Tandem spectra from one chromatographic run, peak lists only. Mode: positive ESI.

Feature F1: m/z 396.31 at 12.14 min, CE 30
|mz|Relative|
|---:|---:|
|283.7422|100|
|277.7962|66|
|122.8809|57|
|304.0352|55|
|184.0961|54|
|54.9321|52|
|300.2133|51|
|232.2738|50|
|333.0841|49|

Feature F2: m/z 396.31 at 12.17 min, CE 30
|mz|Relative|
|---:|---:|
|283.7423|100|
|189.2413|34|
|69.0391|32|
|333.0004|31|
|50.9866|30|
|349.4254|30|
|352.7817|30|
|268.2787|30|
|98.9510|30|
|86.1133|30|
|211.1736|30|
|72.0421|30|
|113.9043|28|
|205.2418|27|

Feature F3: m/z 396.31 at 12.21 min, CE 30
|mz|Relative|
|---:|---:|
|283.7424|100|
|92.1148|30|
|312.9986|29|
|187.2036|29|
|153.1345|29|
|144.9877|29|
|114.9994|27|
|383.1786|26|
|66.0846|26|
|84.9847|25|
|180.8397|24|
|60.9667|23|
|202.0350|22|

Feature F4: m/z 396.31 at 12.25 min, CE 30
|mz|Relative|
|---:|---:|
|283.7415|100|
|371.7922|43|
|166.2000|43|
|354.6537|41|
|117.9499|40|
|162.0115|39|
|76.0447|39|
|238.7343|36|
|122.1454|36|
|233.8486|35|
|151.1637|35|

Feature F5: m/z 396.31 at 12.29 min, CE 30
|mz|Relative|
|---:|---:|
|283.7411|100|
|284.7917|37|
|301.8070|34|
|93.9936|33|
|137.1093|32|
|81.9993|32|
|327.0558|32|
|208.0214|32|
|85.1144|31|
|241.2860|31|
|113.9300|30|
|122.0668|30|
|177.9597|29|
|121.8511|28|
|59.0137|28|

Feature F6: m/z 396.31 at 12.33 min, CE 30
|mz|Relative|
|---:|---:|
|283.7405|100|
|311.0154|34|
|272.9392|31|
|57.9513|29|
|155.8670|29|
|115.9000|29|
|200.0784|27|
|217.0591|27|
|164.0496|27|
|204.1660|27|
|335.2391|26|
|66.0384|26|
|280.1822|25|
|76.9725|25|

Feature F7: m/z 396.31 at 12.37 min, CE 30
|mz|Relative|
|---:|---:|
|283.7421|100|
|191.0641|44|
|351.7505|42|
|90.9936|40|
|139.9697|39|
|248.7205|38|
|381.7132|38|
|304.6882|38|
|62.9691|36|
|376.7963|36|
|54.0404|35|
|66.9887|35|
|208.8676|35|
|118.9105|34|
|80.9490|33|
|275.8358|32|
|54.9815|32|
|59.9994|31|
|78.0930|30|

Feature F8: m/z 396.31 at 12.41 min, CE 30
|mz|Relative|
|---:|---:|
|283.7421|100|
|81.9196|43|
|175.0207|37|
|84.8849|37|
|173.0236|36|
|348.0333|35|
|124.9219|35|
|64.0422|34|
|82.0595|34|
|170.8931|34|
|245.0388|34|
|145.8261|34|
|181.1270|33|
|107.9049|33|
|74.8930|33|
|331.2987|33|
|342.7475|31|
|68.9820|30|
|342.7368|30|

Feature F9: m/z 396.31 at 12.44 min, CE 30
|mz|Relative|
|---:|---:|
|283.7416|100|
|70.9358|38|
|76.8716|30|
|149.1576|28|
|152.9420|27|
|352.1020|27|
|336.7018|27|
|230.0726|26|
|224.1559|26|
|140.1623|25|
|141.0896|24|
|73.0538|23|
|59.0891|22|
|56.9582|21|

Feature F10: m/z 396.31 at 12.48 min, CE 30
|mz|Relative|
|---:|---:|
|283.7419|100|
|332.2255|33|
|355.8806|31|
|72.0870|30|
|149.9349|30|
|78.9561|30|
|154.9023|30|
|255.1275|28|
|374.7643|28|
|177.8103|28|
|328.3790|27|
|229.0239|27|
|139.8276|27|
|60.0611|26|
|296.0064|24|

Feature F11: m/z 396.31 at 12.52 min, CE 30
|mz|Relative|
|---:|---:|
|283.7415|100|
|70.9356|31|
|250.9289|30|
|166.1347|29|
|291.7118|28|
|334.7206|28|
|355.2596|27|
|204.9046|26|
|78.0830|26|
|278.3433|25|
|351.1749|25|
|237.0918|24|
|95.0391|24|
|239.8280|23|
|144.1173|23|
|189.8404|23|
|90.0610|23|

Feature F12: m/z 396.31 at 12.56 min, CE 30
|mz|Relative|
|---:|---:|
|283.7415|100|
|70.9357|36|
|92.9271|34|
|165.2125|33|
|71.0628|31|
|243.8913|31|
|381.7071|29|
|198.9940|29|
|107.8508|29|
|291.1443|29|
|82.0882|29|
|94.0746|29|
|363.1734|28|
|233.8455|27|
|267.3061|27|
|352.0780|27|
|114.0705|26|
|382.1019|26|
|347.3664|26|
|200.7669|25|
|136.9565|25|
|90.0387|25|

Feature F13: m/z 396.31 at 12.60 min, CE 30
|mz|Relative|
|---:|---:|
|283.7415|100|
|282.7115|37|
|56.9193|37|
|57.0099|36|
|70.9358|36|
|97.8959|35|
|346.2644|35|
|217.7735|35|
|179.8309|34|
|129.8489|34|
|201.1001|32|
|285.1552|32|
|299.9647|32|
|59.0454|30|
|388.0600|30|
|118.0420|29|
|108.0321|29|
|64.8905|29|
|189.8511|29|
|52.9779|27|

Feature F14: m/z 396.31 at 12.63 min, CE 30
|mz|Relative|
|---:|---:|
|283.7414|100|
|339.2841|62|
|280.2973|55|
|105.0821|55|
|324.6532|54|
|183.2174|52|
|100.0164|50|
|111.0483|48|
|290.0907|44|
|167.0606|43|
|378.2085|43|
|288.8741|43|
|181.1949|41|
|244.1951|40|

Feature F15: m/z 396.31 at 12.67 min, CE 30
|mz|Relative|
|---:|---:|
|283.7423|100|
|280.0950|49|
|89.8881|47|
|144.9209|44|
|98.0838|43|
|131.9370|42|
|55.8928|42|
|77.0353|41|
|195.2269|40|
|368.2090|39|
|290.9911|38|

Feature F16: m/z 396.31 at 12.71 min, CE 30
|mz|Relative|
|---:|---:|
|283.7414|100|
|263.1690|35|
|281.9366|33|
|193.9643|32|
|164.8319|31|
|202.7906|30|
|206.9647|30|
|187.7792|29|
|125.0264|29|
|321.2227|29|
|311.3774|28|
|351.8418|28|
|352.8904|28|
|123.8793|28|
|180.0030|28|
|211.0981|28|
|299.9091|27|
|84.0358|27|
|130.0982|27|
|377.7030|27|
|137.8160|27|
|158.9467|26|

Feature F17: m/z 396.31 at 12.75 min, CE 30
|mz|Relative|
|---:|---:|
|283.7412|100|
|143.1815|34|
|68.0864|33|
|220.9972|32|
|106.8722|32|
|102.0019|32|
|376.4037|32|
|81.0789|32|
|98.9018|31|
|120.0812|31|
|154.9408|31|
|145.1921|31|
|316.3504|30|
|329.3610|30|
|372.9033|29|
|50.9061|29|
|346.1717|29|
|73.9211|28|

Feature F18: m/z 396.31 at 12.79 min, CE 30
|mz|Relative|
|---:|---:|
|283.7416|100|
|122.0601|39|
|188.9421|37|
|301.1595|36|
|110.0826|35|
|64.9735|35|
|159.0367|34|
|110.0198|34|
|128.9803|34|
|182.8324|34|
|168.1761|34|
|150.8382|33|
|90.0652|33|
|281.9738|33|
|262.7308|33|
|270.2601|33|
|77.9702|33|
|53.8916|33|
|81.0994|32|
|138.9629|32|
|323.2729|32|
|67.9546|32|

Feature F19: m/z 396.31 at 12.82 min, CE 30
|mz|Relative|
|---:|---:|
|283.7414|100|
|94.8963|56|
|128.0349|55|
|54.9218|52|
|349.7123|52|
|56.9515|50|
|60.9728|49|
|172.1759|49|
|233.9268|48|
|203.9682|47|
|126.1666|46|
|188.1319|46|
|56.9424|45|
|193.2364|45|
|103.1342|45|
|262.8852|45|
|72.9483|44|
|117.1433|44|
|329.0060|44|
|77.8720|44|
|111.9612|44|
|114.8836|43|

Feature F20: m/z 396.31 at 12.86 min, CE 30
|mz|Relative|
|---:|---:|
|283.7413|100|
|217.9903|48|
|100.8940|46|
|252.1128|44|
|145.8682|44|
|103.1435|42|
|184.1958|42|
|214.9381|39|
|134.8604|39|
|124.0730|38|
|84.9155|38|
|182.1117|38|
|314.6851|37|
|182.9743|36|

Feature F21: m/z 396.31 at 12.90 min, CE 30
|mz|Relative|
|---:|---:|
|283.7413|100|
|346.0775|43|
|134.9710|42|
|188.0810|41|
|244.1405|41|
|65.0611|41|

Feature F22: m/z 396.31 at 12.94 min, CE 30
|mz|Relative|
|---:|---:|
|283.7413|100|
|390.8543|45|
|118.9685|42|
|206.9080|42|
|281.3536|37|
|71.0426|37|
|100.8532|36|
|77.8873|35|
|139.0441|35|
|107.0033|34|
|243.2180|33|
|154.8716|33|
|76.0551|33|
|312.9451|32|
|255.3086|32|
|63.0196|32|
|51.0483|31|
|203.8842|31|
|340.7968|29|

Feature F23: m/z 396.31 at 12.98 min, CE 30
|mz|Relative|
|---:|---:|
|283.7415|100|
|86.9571|44|
|187.7911|38|
|55.0502|38|
|207.7566|37|
|251.9466|36|
|52.0797|36|
|135.8740|36|
|236.7751|34|
|206.8612|33|
|270.1672|33|
|288.1441|32|

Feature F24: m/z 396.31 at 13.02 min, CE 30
|mz|Relative|
|---:|---:|
|283.7417|100|
|70.9357|44|
|241.7922|37|
|376.6938|35|
|187.8472|34|
|83.9394|33|
|142.1706|33|
|334.7526|32|
|315.8050|32|
|273.3359|32|
|218.9960|30|
|158.1747|30|
|51.0239|30|
|65.8924|29|
|125.8873|29|
|100.0258|29|
|128.1277|29|
|78.0123|28|
|106.1341|27|
|76.8882|26|
|62.9811|25|
|95.0675|24|

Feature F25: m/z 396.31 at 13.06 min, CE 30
|mz|Relative|
|---:|---:|
|283.7424|100|
|70.9356|36|
|123.1186|29|
|111.0624|28|
|95.0605|28|
|222.0406|28|
|137.0133|28|
|63.9894|27|
|198.8838|26|
|258.2189|26|
|147.9484|26|
|63.8929|25|
|247.8304|24|
|336.7667|24|
|91.0890|24|
|254.1014|23|
|359.1221|22|
|101.1005|22|

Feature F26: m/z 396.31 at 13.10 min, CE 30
|mz|Relative|
|---:|---:|
|283.7434|100|
|280.1777|77|
|351.9854|76|
|51.0079|74|
|260.7306|72|
|145.8932|72|
|228.0307|68|
|185.8379|66|
|247.9392|65|
|65.9342|64|
|65.0077|63|
|171.0690|63|
|79.8886|62|
|154.1155|61|
|63.0750|61|
|249.1802|56|
|61.8871|54|
|133.9868|52|

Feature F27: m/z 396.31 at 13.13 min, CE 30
|mz|Relative|
|---:|---:|
|283.7421|100|
|70.9358|55|
|69.9626|33|
|372.7853|33|
|89.9586|33|
|163.0639|33|
|358.9548|30|
|280.1304|29|
|370.0754|28|
|151.1852|28|
|102.8898|28|
|275.8181|28|
|205.8429|28|
|104.0986|28|
|147.9621|27|
|241.7824|25|
|128.0352|24|

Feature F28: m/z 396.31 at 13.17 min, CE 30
|mz|Relative|
|---:|---:|
|283.7414|100|
|276.0490|37|
|147.9360|37|
|80.9112|36|
|314.0142|36|
|67.0703|33|
|149.8113|33|
|60.0486|32|
|58.8979|32|
|370.3682|32|
|293.7793|32|
|107.0426|31|
|301.2896|31|
|365.0537|31|
|140.1103|30|
|70.9359|30|
|278.9351|30|
|72.9571|30|
|350.2555|30|
|220.8102|29|
|199.1790|29|
|187.1137|29|

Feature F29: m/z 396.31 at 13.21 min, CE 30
|mz|Relative|
|---:|---:|
|283.7411|100|
|196.8691|52|
|51.8985|52|
|124.1566|52|
|68.9740|51|
|301.2959|51|
|362.3519|48|
|98.0388|47|
|258.7599|46|
|287.3381|46|
|268.2339|46|
|94.0670|44|
|71.9982|43|
|279.1552|42|
|104.9571|42|
|197.1046|42|

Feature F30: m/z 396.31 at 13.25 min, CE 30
|mz|Relative|
|---:|---:|
|283.7411|100|
|215.9723|39|
|391.8574|35|
|131.8898|33|
|375.0820|33|
|218.7744|32|
|170.1530|31|
|309.1228|30|
|319.3822|29|
|115.1532|29|
|289.9204|29|
|363.9226|28|
|184.8881|28|
|113.9002|28|
|79.0374|28|
|167.0273|27|
|112.8675|27|
|300.0316|27|
|182.2321|26|
|88.1071|25|

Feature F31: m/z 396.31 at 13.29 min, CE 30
|mz|Relative|
|---:|---:|
|283.7411|100|
|69.8962|36|
|140.0863|34|
|317.1634|33|
|72.8869|31|
|103.1129|30|
|224.9434|30|
|244.8569|29|
|270.7852|29|
|310.2547|29|
|240.0733|28|
|71.0755|28|
|51.0527|26|

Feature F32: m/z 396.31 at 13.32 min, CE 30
|mz|Relative|
|---:|---:|
|283.7410|100|
|324.3822|43|
|286.7502|36|
|224.0137|36|
|244.1881|35|
|205.2318|35|
|179.0483|34|
|63.0428|33|
|161.8904|33|
|87.9555|32|
|269.9058|32|
|197.9438|32|
|391.3938|31|
|88.9394|31|
|241.8289|31|
|173.9996|31|
|333.8564|30|
|292.9781|30|
|67.9057|29|
|100.9309|28|

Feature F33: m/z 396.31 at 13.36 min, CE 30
|mz|Relative|
|---:|---:|
|283.7416|100|
|167.2133|31|
|387.1989|31|
|363.2072|31|
|358.3405|30|
|131.1378|30|
|165.1246|29|
|338.3486|28|
|196.1787|27|
|178.1089|27|
|329.0447|26|
|281.2016|26|
|291.9683|26|
|251.9658|26|
|366.9806|26|
|354.8428|26|
|197.9834|26|
|334.1877|25|
|103.8684|25|
|274.8592|25|
|269.3259|25|
|247.2363|23|

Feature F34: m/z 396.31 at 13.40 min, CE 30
|mz|Relative|
|---:|---:|
|283.7422|100|
|268.9642|39|
|185.0991|36|
|209.2193|36|
|102.8612|35|
|119.9224|35|
|256.0500|35|
|85.9696|34|
|189.2132|34|
|365.3174|31|

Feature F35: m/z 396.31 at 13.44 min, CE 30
|mz|Relative|
|---:|---:|
|283.7422|100|
|212.8999|62|
|257.0508|61|
|191.0310|60|
|240.0828|57|
|58.0510|54|
|303.9703|50|
|136.8793|50|
|322.2684|50|
|245.2288|48|
|157.0507|48|
|134.1147|48|
|134.0307|47|
|263.7737|47|
|76.0358|46|
|353.4149|45|
|229.0542|43|
|387.2644|43|
|74.0922|42|

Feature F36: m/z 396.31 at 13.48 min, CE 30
|mz|Relative|
|---:|---:|
|283.7425|100|
|320.9729|48|
|259.9176|47|
|65.0872|47|
|151.1263|46|
|109.1383|45|
|83.0593|45|
|158.8876|45|
|121.9945|44|
|280.8763|42|
|177.8785|41|
|220.8649|39|
|184.2094|39|
|130.9641|39|
|109.9470|39|
|68.0241|39|
|305.9070|38|
|307.9838|38|
|169.8690|38|
|324.0472|38|
|183.0974|37|
|86.0861|37|

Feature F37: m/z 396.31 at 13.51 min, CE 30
|mz|Relative|
|---:|---:|
|283.7411|100|
|279.8441|79|
|138.9133|71|
|125.1157|71|
|342.6625|68|
|366.8323|67|
|308.8134|65|
|104.1229|64|
|376.1152|63|
|218.1584|63|
|187.1410|62|
|69.0681|62|
|142.0863|62|
|69.9296|62|
|125.9144|61|
|366.7303|60|
|159.1888|60|
|209.2032|60|
|63.0094|59|
|284.9850|58|
|317.9547|57|
|101.9926|55|

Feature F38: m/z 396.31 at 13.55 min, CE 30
|mz|Relative|
|---:|---:|
|283.7415|100|
|175.8142|36|
|121.9712|33|
|63.9449|33|
|220.0798|33|
|70.9357|31|
|112.9787|31|
|388.4543|30|
|119.0103|30|
|74.9789|29|
|337.6980|29|
|371.1823|29|
|262.7414|28|
|243.2754|28|
|287.7267|28|
|262.9728|28|
|78.1031|28|
|227.7416|27|
|138.8682|26|
|211.2140|26|
|70.9073|26|
|288.9340|26|

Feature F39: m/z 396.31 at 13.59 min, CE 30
|mz|Relative|
|---:|---:|
|283.7412|100|
|365.1156|34|
|109.1114|33|
|121.8710|31|
|83.1141|30|
|377.8310|30|
|118.0777|30|
|171.8292|29|
|69.9955|29|
|266.9692|28|
|144.9143|28|
|99.0076|27|
|293.8156|27|
|258.7126|27|
|62.9394|26|
|242.9750|26|
|115.9662|26|
|311.2680|24|

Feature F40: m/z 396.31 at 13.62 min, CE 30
|mz|Relative|
|---:|---:|
|283.7413|100|
|327.1052|76|
|56.0149|72|
|317.0521|67|
|389.3212|66|
|301.2177|65|
|280.8214|64|
|73.9943|63|
|105.9915|63|
|55.0051|62|
|50.9015|60|
|85.9891|60|
|203.2228|59|
|91.0453|58|
|57.9653|57|
|373.1625|57|
|180.0934|57|
|182.9293|56|
|93.9671|54|
|200.2434|54|
|280.2673|54|
|347.8557|54|

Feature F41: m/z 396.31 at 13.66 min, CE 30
|mz|Relative|
|---:|---:|
|283.7415|100|
|342.6505|49|
|68.9859|47|
|263.9547|47|
|123.1630|46|
|241.7655|45|
|89.0088|45|
|216.1467|42|
|80.0774|41|
|83.0877|40|
|108.8857|40|
|209.9141|40|
|61.9960|40|
|344.9488|39|
|207.9348|39|
|124.1590|38|
|55.9225|38|
|390.2566|37|
|117.0223|36|

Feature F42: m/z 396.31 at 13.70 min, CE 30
|mz|Relative|
|---:|---:|
|283.7420|100|
|70.9358|47|
|61.0207|37|
|110.9780|34|
|98.8645|33|
|218.0201|32|
|291.7166|32|
|98.9543|32|
|330.9910|31|
|164.0624|31|
|101.8838|30|
|167.0803|30|
|90.0657|29|
|99.0462|29|
|318.2935|29|
|152.0371|28|
|95.0748|28|
|69.9445|28|
|157.9784|28|
|102.1287|28|
|356.9867|26|
|123.8472|26|

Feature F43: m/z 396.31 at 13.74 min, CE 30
|mz|Relative|
|---:|---:|
|283.7420|100|
|195.9941|56|
|65.9609|53|
|272.2359|52|
|372.4191|52|
|185.0195|51|
|278.8515|50|
|95.0311|49|
|197.9541|49|
|283.9495|49|
|109.9808|48|
|123.1281|43|
|225.0368|42|
|56.0789|42|
|108.0074|42|
|52.9936|42|
|157.1529|39|

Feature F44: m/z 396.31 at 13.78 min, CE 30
|mz|Relative|
|---:|---:|
|283.7418|100|
|167.8805|48|
|82.9015|46|
|358.2447|43|
|367.0416|42|
|133.1064|41|
|208.9657|40|
|78.0094|40|
|101.8494|39|
|312.1019|38|

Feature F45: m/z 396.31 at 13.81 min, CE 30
|mz|Relative|
|---:|---:|
|283.7412|100|
|95.9109|51|
|296.8026|45|
|92.8602|45|
|369.7477|44|
|93.9474|42|
|193.9400|41|
|218.2787|39|
|394.0585|37|
|53.9345|37|
|334.7810|35|
|255.8760|35|
|141.1266|34|
|159.9944|34|
|55.0479|34|
|184.2295|33|
|56.0420|33|
|71.9738|32|
|277.9630|32|
|67.0456|32|
|99.0768|32|
|112.9291|31|

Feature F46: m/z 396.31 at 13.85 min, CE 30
|mz|Relative|
|---:|---:|
|283.7422|100|
|70.9357|39|
|392.4296|28|
|313.8340|27|
|109.1289|26|
|188.0864|25|
|177.0262|25|
|100.8998|25|
|193.8604|24|
|362.1909|24|
|76.0649|23|
|54.0214|23|
|194.2081|22|

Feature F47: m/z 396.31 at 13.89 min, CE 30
|mz|Relative|
|---:|---:|
|283.7423|100|
|303.8019|32|
|143.1306|31|
|351.8004|28|
|159.8075|27|
|74.9659|27|
|115.1296|26|
|200.7614|26|
|111.9101|25|
|276.7905|24|
|236.8165|24|
|74.0073|23|
|154.9025|23|
|341.3766|23|
|201.1909|23|
|73.9930|23|
|183.0546|22|
|89.8854|22|
|92.0767|22|
|109.9508|22|
|358.3960|22|
|309.8102|21|

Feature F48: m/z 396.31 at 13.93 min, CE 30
|mz|Relative|
|---:|---:|
|283.7414|100|
|70.9357|33|
|51.9479|32|
|171.1288|32|
|161.9584|31|
|155.0871|30|
|121.1409|30|
|58.9997|30|
|105.0412|29|
|186.2354|29|
|134.0258|28|
|170.1978|28|
|232.0978|28|
|279.2263|27|
|222.2775|27|
|104.8678|27|
|63.0408|26|
|59.0850|26|
|100.9855|25|
|50.9009|24|

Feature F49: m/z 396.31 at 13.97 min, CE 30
|mz|Relative|
|---:|---:|
|283.7418|100|
|70.9360|30|
|127.0337|30|
|263.2650|29|
|84.0669|29|
|54.9660|28|
|75.9695|28|
|115.0067|26|
|352.9673|26|
|52.0230|26|
|141.1211|25|
|89.9535|25|
|209.1893|24|
|71.8981|24|
|96.0722|24|
|331.7923|24|
|101.9887|24|
|149.8097|23|
|117.1561|23|
|172.8073|22|
|169.9214|22|

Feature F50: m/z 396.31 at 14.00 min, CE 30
|mz|Relative|
|---:|---:|
|283.7407|100|
|68.0601|51|
|77.1059|44|
|167.9170|43|
|377.0941|41|
|84.8831|40|
|80.8715|40|
|134.9949|40|
|121.9693|39|
|207.1684|39|
|385.8117|38|
|247.1617|38|
|151.8927|37|
|248.8669|37|
|71.9045|37|
|145.9028|37|
|224.0749|36|
|171.2009|35|
|60.0476|34|

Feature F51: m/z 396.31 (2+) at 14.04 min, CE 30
|mz|Relative|
|---:|---:|
|283.7412|100|
|199.3332|98|
|197.4395|88|
|189.3337|71|
|189.3561|66|
|189.3450|62|
|189.3257|52|
|288.3880|46|
|108.7651|45|
|189.3715|43|
|94.8216|39|
|76.7513|38|
|66.1345|38|
|275.6278|38|
|139.4433|38|
|89.9301|37|
|321.8853|37|
|283.2356|37|
|101.8006|36|
|307.1433|36|
|189.0650|36|
|101.5841|36|

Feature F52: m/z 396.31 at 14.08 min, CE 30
|mz|Relative|
|---:|---:|
|283.7402|100|
|368.7043|61|
|81.8735|60|
|309.7652|60|
|196.0562|58|
|278.8300|58|
|211.9746|57|
|217.0515|57|
|107.0896|56|
|302.0006|56|
|283.1643|56|
|387.9510|54|
|281.0435|54|
|55.9682|53|
|167.0555|52|
|65.0309|50|
|97.8737|49|
|76.0262|46|

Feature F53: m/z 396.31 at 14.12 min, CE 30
|mz|Relative|
|---:|---:|
|283.7410|100|
|196.8251|58|
|188.8005|55|
|171.9094|52|
|141.9788|51|
|85.9112|50|
|53.9065|49|
|348.7247|49|
|115.8984|48|
|115.8671|48|
|113.9346|44|
|51.0524|44|

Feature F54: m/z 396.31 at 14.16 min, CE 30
|mz|Relative|
|---:|---:|
|283.7416|100|
|170.8483|50|
|222.9745|49|
|88.0265|48|
|240.2606|48|
|315.0520|48|
|70.8840|47|
|61.0489|46|
|393.9453|46|
|85.8681|46|
|65.9660|44|
|329.3835|43|
|158.0202|43|
|69.8845|43|
|51.0714|42|
|63.0215|40|
|63.0828|39|

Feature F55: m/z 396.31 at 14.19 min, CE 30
|mz|Relative|
|---:|---:|
|283.7414|100|
|102.9211|60|
|204.7662|51|
|170.8042|51|
|77.0283|48|
|229.0295|46|
|104.9177|44|
|81.9618|43|
|58.0195|41|
|215.7982|41|
|171.9463|39|
|132.0446|38|
|65.0881|38|
|67.0580|35|
|129.0038|34|
|240.9316|34|

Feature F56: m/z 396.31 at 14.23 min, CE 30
|mz|Relative|
|---:|---:|
|283.7415|100|
|211.9671|50|
|197.1837|49|
|337.0956|46|
|64.9961|46|
|97.9447|46|
|225.2236|45|
|175.1667|45|
|280.0033|45|
|205.2545|44|
|60.0304|44|
|262.1921|44|
|132.1154|43|
|194.8954|43|
|52.9135|43|
|338.6750|42|
|299.7055|41|
|166.7912|40|
|94.9231|37|

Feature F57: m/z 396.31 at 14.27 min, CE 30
|mz|Relative|
|---:|---:|
|283.7421|100|
|233.8158|38|
|75.9649|35|
|246.2810|31|
|369.0569|29|
|361.7654|28|
|147.9909|28|
|217.2653|27|
|190.8842|27|
|61.9334|26|
|171.9468|26|
|147.9442|26|
|184.0551|26|
|154.9885|25|
|209.1185|24|
|86.0456|23|
|257.0901|23|

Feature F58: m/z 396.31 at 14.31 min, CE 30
|mz|Relative|
|---:|---:|
|283.7417|100|
|243.3071|56|
|365.4239|53|
|103.1180|50|
|229.8657|50|
|56.9733|49|
|187.2273|49|
|60.0461|48|
|226.9983|46|
|147.9213|46|
|187.7948|46|
|375.9396|44|
|91.9839|43|
|340.0083|43|
|292.0360|43|
|91.9366|42|
|73.9781|41|
|178.8487|41|
|59.9235|40|
|84.9409|39|
|341.6581|38|
|101.8806|37|

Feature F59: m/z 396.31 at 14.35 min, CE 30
|mz|Relative|
|---:|---:|
|283.7412|100|
|201.2449|56|
|230.8463|49|
|322.3787|46|
|232.8893|44|
|302.3032|44|
|63.0690|43|
|64.0248|40|
|166.9659|39|
|61.9909|38|
|69.8872|38|
|106.0608|38|
|181.1092|37|
|72.0163|37|
|65.0026|37|
|78.8790|36|
|56.9391|35|

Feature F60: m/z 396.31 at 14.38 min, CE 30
|mz|Relative|
|---:|---:|
|283.7421|100|
|175.0947|37|
|263.1274|34|
|117.0960|34|
|165.9228|33|
|242.8202|32|
|141.8720|32|
|55.0616|31|
|123.0118|31|
|318.2304|31|
|143.1538|30|
|70.0845|30|
|96.0822|30|
|277.9327|30|
|70.9362|30|
|331.3605|30|
|296.2685|29|
|207.2609|29|
|247.2970|29|
|120.8316|29|
|189.1774|29|
|73.9128|28|

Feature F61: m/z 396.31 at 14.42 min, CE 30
|mz|Relative|
|---:|---:|
|283.7419|100|
|201.9527|29|
|223.9995|27|
|100.8548|27|
|135.1641|26|
|83.9895|25|
|354.8089|25|
|236.0300|25|
|96.8846|25|
|312.1859|24|
|75.0294|24|
|313.9059|24|
|63.0891|23|
|169.8871|23|
|108.0112|22|
|297.8930|22|
|249.0159|22|
|263.2670|22|
|369.9046|22|
|83.1008|22|
|358.8954|21|
|107.9548|21|

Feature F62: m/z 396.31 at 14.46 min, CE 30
|mz|Relative|
|---:|---:|
|283.7425|100|
|127.0179|40|
|51.9040|33|
|168.9197|32|
|146.8827|32|
|206.0549|31|
|68.8850|30|
|288.0706|29|
|204.8140|29|
|301.0160|29|
|277.1286|29|
|67.0405|29|
|65.0127|29|
|183.9484|28|
|164.9504|28|
|66.0140|27|
|54.0739|26|

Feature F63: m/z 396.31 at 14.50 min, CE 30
|mz|Relative|
|---:|---:|
|283.7409|100|
|393.3481|41|
|214.8450|40|
|119.9374|39|
|99.8563|39|
|264.1273|38|
|51.0092|37|
|359.3625|37|
|269.9624|37|
|196.0426|37|
|175.8829|36|
|253.0450|36|
|273.0378|35|
|381.8949|34|
|285.0089|34|
|95.0875|34|
|241.0420|33|
|193.1752|33|
|320.1422|33|
|100.0236|31|
|57.0284|31|
|60.0539|30|

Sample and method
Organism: Homo sapiens
Acquired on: Thermo LTQ XL
Material: lung tissue
Method: reversed phase C18 UPLC, LTQ XL
This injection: chromatography: Reversed phase; ACQUITY UPLC BEH C18 (50 x 2.1mm,1.7um)
Study: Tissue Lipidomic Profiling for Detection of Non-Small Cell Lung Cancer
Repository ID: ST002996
